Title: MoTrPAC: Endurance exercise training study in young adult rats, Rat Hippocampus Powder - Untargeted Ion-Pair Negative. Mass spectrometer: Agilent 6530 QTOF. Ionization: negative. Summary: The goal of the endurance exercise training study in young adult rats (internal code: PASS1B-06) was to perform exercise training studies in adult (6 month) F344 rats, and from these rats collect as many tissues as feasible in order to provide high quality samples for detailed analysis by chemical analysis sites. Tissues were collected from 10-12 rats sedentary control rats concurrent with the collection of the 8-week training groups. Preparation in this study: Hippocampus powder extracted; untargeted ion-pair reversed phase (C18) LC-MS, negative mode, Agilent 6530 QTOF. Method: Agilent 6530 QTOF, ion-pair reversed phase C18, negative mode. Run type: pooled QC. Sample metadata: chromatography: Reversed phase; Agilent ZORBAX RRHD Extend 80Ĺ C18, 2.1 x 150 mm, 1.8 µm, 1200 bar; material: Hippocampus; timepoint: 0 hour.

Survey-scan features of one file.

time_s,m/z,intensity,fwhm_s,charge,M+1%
594,737.418,2.0e3,7,1,48
594,1112.036,1.7e3,5,-,-
594,706.986,1.5e3,9,-,-
594,951.018,1.4e3,10,-,-
595,1143.965,4.1e3,6,1,35
595,441.041,3.8e3,6,-,-
595,781.036,3.8e3,8,-,-
595,722.948,2.8e3,8,-,-
595,681.072,2.3e3,7,1,36
595,1134.018,2.3e3,8,-,-
595,345.010,2.2e3,7,-,-
595,740.391,2.1e3,6,-,-
595,807.045,1.8e3,7,1,43
595,1171.960,1.7e3,6,1,35
595,905.962,1.6e3,5,-,-
595,739.006,1.3e3,5,-,-
595,794.019,1.2e3,8,-,-
595,542.068,1.2e3,6,-,-
596,999.109,4.7e3,8,1,48
596,868.071,3.1e3,7,-,-
596,912.074,2.7e3,7,1,43
596,1136.024,2.4e3,5,-,-
596,1070.973,2.0e3,5,-,-
596,730.978,1.8e3,6,-,-
596,360.972,1.7e3,9,-,-
596,773.082,1.5e3,13,1,44
596,826.038,1.3e3,6,-,-
596,526.967,1.2e3,13,-,-
597,368.999,3.4e3,6,-,-
597,1158.007,2.6e3,6,1,37
597,1120.027,2.4e3,5,1,41
597,530.006,2.1e3,11,1,31
597,869.049,1.8e3,11,-,-
597,1165.948,1.5e3,8,-,-
597,893.898,1.4e3,6,-,-
597,1021.088,1.3e3,8,-,-
597,831.963,1.3e3,10,-,-
597,612.008,1.2e3,11,-,-
597,891.897,1.2e3,4,1,56
598,897.015,5.1e3,7,1,29
